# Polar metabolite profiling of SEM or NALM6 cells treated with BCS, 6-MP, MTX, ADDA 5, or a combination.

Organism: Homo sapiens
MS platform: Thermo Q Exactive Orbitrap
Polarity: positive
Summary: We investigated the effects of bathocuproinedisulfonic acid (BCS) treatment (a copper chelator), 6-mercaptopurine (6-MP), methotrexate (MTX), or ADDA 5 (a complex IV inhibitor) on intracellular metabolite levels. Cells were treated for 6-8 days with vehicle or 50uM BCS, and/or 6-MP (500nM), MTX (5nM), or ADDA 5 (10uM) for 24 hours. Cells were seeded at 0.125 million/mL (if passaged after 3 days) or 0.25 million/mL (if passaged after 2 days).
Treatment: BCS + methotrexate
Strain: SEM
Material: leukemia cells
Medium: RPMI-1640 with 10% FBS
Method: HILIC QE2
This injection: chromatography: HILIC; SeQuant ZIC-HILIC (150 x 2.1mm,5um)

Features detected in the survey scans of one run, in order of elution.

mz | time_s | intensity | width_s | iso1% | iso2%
227.066 | 522 | 8.7e5 | 40 | - | -
128.034 | 522 | 8.2e5 | 31 | - | -
385.135 | 522 | 7.8e5 | 12 | - | -
162.040 | 522 | 7.2e5 | 21 | - | -
132.059 | 522 | 6.7e5 | 10 | - | -
218.066 | 522 | 5.9e5 | 26 | - | -
332.146 | 522 | 5.7e5 | 16 | - | -
111.008 | 522 | 5.2e5 | 10 | - | -
274.055 | 522 | 5.0e5 | 13 | - | -
157.013 | 522 | 5.0e5 | 10 | - | -
183.040 | 522 | 4.5e5 | 21 | - | -
176.056 | 522 | 4.4e5 | 25 | - | -
338.341 | 522 | 4.2e5 | 21 | - | -
396.113 | 522 | 4.2e5 | 19 | - | -
155.034 | 522 | 4.0e5 | 18 | - | -
255.108 | 522 | 3.8e5 | 40 | - | -
228.050 | 522 | 3.8e5 | 19 | - | -
85.028 | 522 | 3.8e5 | 26 | - | -
316.113 | 522 | 3.5e5 | 26 | - | -
364.134 | 522 | 3.5e5 | 10 | - | -
139.003 | 522 | 3.4e5 | 6 | - | -
172.024 | 522 | 3.3e5 | 25 | - | -
406.097 | 522 | 2.5e5 | 41 | - | -
581.993 | 522 | 2.4e5 | 12 | - | -
352.123 | 522 | 2.1e5 | 25 | - | -
170.081 | 522 | 1.7e5 | 15 | - | -
274.092 | 524 | 1.9e6 | 12 | 15 | -
497.059 | 524 | 1.5e6 | 9 | - | -
338.098 | 524 | 1.5e6 | 18 | - | -
292.066 | 524 | 1.3e6 | 26 | - | -
179.041 | 524 | 1.3e6 | 10 | - | -
210.061 | 524 | 1.3e6 | 15 | - | -
177.043 | 524 | 1.3e6 | 10 | - | -
501.054 | 524 | 1.3e6 | 12 | - | -
342.044 | 524 | 1.3e6 | 18 | - | -
292.102 | 524 | 1.2e6 | 23 | - | -
393.049 | 524 | 1.2e6 | 10 | - | -
391.052 | 524 | 1.1e6 | 9 | - | -
285.046 | 524 | 1.1e6 | 10 | - | -
170.045 | 524 | 9.6e5 | 10 | - | -
503.050 | 524 | 8.1e5 | 9 | - | -
137.071 | 524 | 7.8e5 | 43 | - | -
287.043 | 524 | 7.5e5 | 10 | - | -
395.046 | 524 | 7.1e5 | 9 | - | -
707.074 | 524 | 6.6e5 | 12 | - | -
189.051 | 524 | 6.2e5 | 13 | - | -
389.056 | 524 | 6.2e5 | 10 | - | -
307.065 | 524 | 6.2e5 | 13 | - | -
283.049 | 524 | 6.1e5 | 10 | - | -
85.039 | 524 | 6.1e5 | 7 | - | -
366.132 | 524 | 5.8e5 | 9 | - | -
301.103 | 524 | 5.3e5 | 41 | - | -
335.108 | 524 | 5.2e5 | 31 | - | -
242.066 | 524 | 4.8e5 | 31 | - | -
243.050 | 524 | 4.7e5 | 13 | - | -
261.060 | 524 | 4.7e5 | 21 | - | -
495.062 | 524 | 4.6e5 | 10 | - | -
181.037 | 524 | 4.6e5 | 10 | - | -
721.054 | 524 | 4.4e5 | 10 | - | -
144.029 | 524 | 4.3e5 | 21 | - | -
124.073 | 524 | 3.9e5 | 10 | - | -
658.066 | 524 | 3.7e5 | 9 | - | -
113.023 | 524 | 3.3e5 | 21 | - | -
143.034 | 524 | 3.2e5 | 16 | - | -
375.198 | 524 | 3.2e5 | 16 | - | -
342.103 | 524 | 3.2e5 | 10 | - | -
344.041 | 524 | 3.1e5 | 15 | - | -
207.061 | 524 | 3.1e5 | 16 | - | -
146.165 | 524 | 3.0e5 | 29 | - | -
379.134 | 524 | 2.3e5 | 66 | - | -
127.039 | 524 | 2.2e5 | 22 | - | -
276.119 | 524 | 2.1e5 | 16 | - | -
197.056 | 525 | 1.8e6 | 10 | - | -
719.057 | 525 | 1.7e6 | 9 | - | -
78.067 | 525 | 1.7e6 | 12 | - | -
111.019 | 525 | 1.4e6 | 10 | - | -
310.113 | 525 | 1.3e6 | 12 | - | -
412.117 | 525 | 1.3e6 | 7 | - | -
204.064 | 525 | 1.2e6 | 9 | - | -
113.035 | 525 | 1.2e6 | 13 | - | -
149.035 | 525 | 1.2e6 | 12 | - | -
204.050 | 525 | 1.1e6 | 12 | - | -
236.076 | 525 | 1.1e6 | 28 | - | -
442.059 | 525 | 8.4e5 | 10 | - | -
261.072 | 525 | 7.5e5 | 26 | - | -
450.047 | 525 | 7.0e5 | 10 | - | -
405.113 | 525 | 6.4e5 | 29 | - | -
432.125 | 525 | 5.8e5 | 13 | - | -
289.055 | 525 | 5.5e5 | 21 | - | -
176.092 | 525 | 5.2e5 | 12 | - | -
141.029 | 525 | 4.5e5 | 13 | - | -
197.045 | 525 | 4.3e5 | 15 | - | -
310.124 | 525 | 3.7e5 | 13 | - | -
660.063 | 525 | 3.6e5 | 7 | - | -
216.098 | 525 | 3.6e5 | 13 | - | -
179.045 | 525 | 3.5e5 | 7 | - | -
129.030 | 525 | 3.4e5 | 10 | - | -
350.108 | 525 | 2.6e5 | 15 | - | -
79.451 | 525 | 2.5e5 | 6 | - | -
306.101 | 525 | 2.5e5 | 15 | - | -
288.119 | 525 | 2.4e5 | 51 | - | -
275.076 | 527 | 1.4e6 | 25 | 13 | -
319.063 | 527 | 8.9e5 | 31 | - | -
390.059 | 527 | 8.7e5 | 22 | - | -
355.067 | 527 | 8.1e5 | 29 | - | -
199.060 | 527 | 6.6e5 | 13 | - | -
244.093 | 527 | 4.6e5 | 38 | - | -
218.114 | 527 | 4.1e5 | 21 | - | -
253.118 | 527 | 4.1e5 | 40 | - | -
150.128 | 527 | 2.6e5 | 97 | - | -
355.022 | 527 | 2.3e5 | 16 | - | -
296.097 | 528 | 1.5e6 | 19 | - | -
124.999 | 528 | 1.4e6 | 7 | - | -
307.113 | 528 | 6.5e5 | 53 | - | -
314.108 | 528 | 6.0e5 | 19 | - | -
221.077 | 528 | 3.8e5 | 15 | - | -
432.143 | 528 | 3.4e5 | 7 | - | -
368.108 | 528 | 3.3e5 | 45 | - | -
164.091 | 528 | 2.8e5 | 18 | - | -
179.064 | 528 | 2.5e5 | 78 | - | -
110.071 | 530 | 1.3e6 | 21 | - | -
259.107 | 530 | 8.2e5 | 13 | - | -
322.124 | 530 | 7.7e5 | 10 | - | -
294.109 | 530 | 7.1e5 | 10 | - | -
164.085 | 530 | 6.4e5 | 19 | - | -
135.096 | 530 | 3.7e5 | 12 | - | -
106.086 | 530 | 3.4e5 | 34 | - | -
71.073 | 530 | 3.1e5 | 12 | - | -
86.096 | 530 | 3.0e5 | 9 | - | -
180.113 | 530 | 2.7e5 | 37 | - | -
280.092 | 531 | 1.1e6 | 12 | 15 | -
159.076 | 531 | 8.7e5 | 12 | - | -
213.048 | 531 | 3.7e5 | 23 | - | -
388.134 | 531 | 1.6e5 | 16 | - | -
391.063 | 531 | 1.6e5 | 7 | - | -
129.066 | 532 | 8.7e5 | 13 | - | -
98.984 | 532 | 4.2e5 | 12 | - | -
258.132 | 532 | 2.9e5 | 10 | - | -
414.059 | 532 | 2.9e5 | 12 | - | -
363.070 | 532 | 2.3e5 | 7 | - | -
476.140 | 532 | 1.9e5 | 7 | - | -
284.076 | 534 | 2.2e5 | 12 | - | -
240.107 | 534 | 2.0e5 | 13 | - | -
297.069 | 534 | 1.9e5 | 10 | - | -
297.057 | 534 | 1.8e5 | 10 | - | -
157.061 | 535 | 8.2e5 | 32 | - | -
309.129 | 535 | 5.2e5 | 16 | - | -
189.196 | 535 | 2.5e5 | 22 | - | -
315.069 | 535 | 2.4e5 | 25 | - | -
282.081 | 535 | 1.8e5 | 19 | - | -
186.040 | 535 | 1.6e5 | 13 | - | -
408.113 | 537 | 8.5e5 | 28 | 21 | -
157.080 | 537 | 6.8e5 | 21 | - | -
386.119 | 537 | 5.6e5 | 18 | - | -
322.113 | 537 | 3.7e5 | 12 | - | -
353.118 | 537 | 3.3e5 | 22 | - | -
395.015 | 537 | 2.8e5 | 18 | - | -
248.096 | 537 | 1.6e5 | 7 | - | -
334.124 | 538 | 1.7e6 | 12 | 14 | -
380.081 | 538 | 5.6e5 | 13 | - | -
429.125 | 538 | 4.9e5 | 13 | - | -
123.040 | 538 | 3.1e5 | 19 | - | -
405.209 | 538 | 2.8e5 | 18 | - | -
445.108 | 538 | 1.6e5 | 22 | - | -
426.112 | 538 | 1.6e5 | 9 | - | -
323.094 | 540 | 1.7e6 | 12 | - | -
223.092 | 540 | 9.3e5 | 13 | - | -
293.086 | 540 | 9.1e5 | 31 | - | -
177.087 | 540 | 5.7e5 | 19 | - | -
119.045 | 540 | 4.5e5 | 12 | - | -
379.098 | 540 | 3.6e5 | 15 | - | -
279.090 | 540 | 2.6e5 | 23 | - | -
194.052 | 540 | 2.6e5 | 12 | - | -
343.076 | 540 | 2.6e5 | 22 | - | -
329.145 | 540 | 2.1e5 | 22 | - | -
213.160 | 540 | 1.7e5 | 25 | - | -
333.129 | 540 | 1.6e5 | 7 | - | -
156.049 | 540 | 1.6e5 | 10 | - | -
391.098 | 541 | 1.4e6 | 9 | 11 | -
207.098 | 541 | 8.6e5 | 13 | - | -
248.035 | 541 | 5.2e5 | 9 | - | -
267.118 | 541 | 2.9e5 | 19 | - | -
379.086 | 541 | 2.8e5 | 10 | - | -
582.989 | 541 | 2.8e5 | 18 | - | -
122.071 | 541 | 2.8e5 | 31 | - | -
425.129 | 541 | 2.6e5 | 16 | - | -
383.012 | 541 | 2.5e5 | 10 | - | -
352.123 | 541 | 1.8e5 | 19 | - | -
138.066 | 541 | 1.7e5 | 15 | - | -
273.119 | 541 | 1.7e5 | 12 | - | -
402.114 | 541 | 1.6e5 | 9 | - | -
301.066 | 541 | 1.6e5 | 12 | - | -
360.103 | 541 | 1.6e5 | 6 | - | -
419.081 | 543 | 6.0e5 | 19 | 20 | -
339.108 | 543 | 3.9e5 | 6 | - | -
410.118 | 543 | 3.4e5 | 13 | - | -
415.097 | 543 | 2.0e5 | 26 | - | -
229.129 | 543 | 2.0e5 | 16 | - | -
73.789 | 543 | 1.9e5 | 16 | - | -
237.108 | 543 | 1.9e5 | 13 | - | -
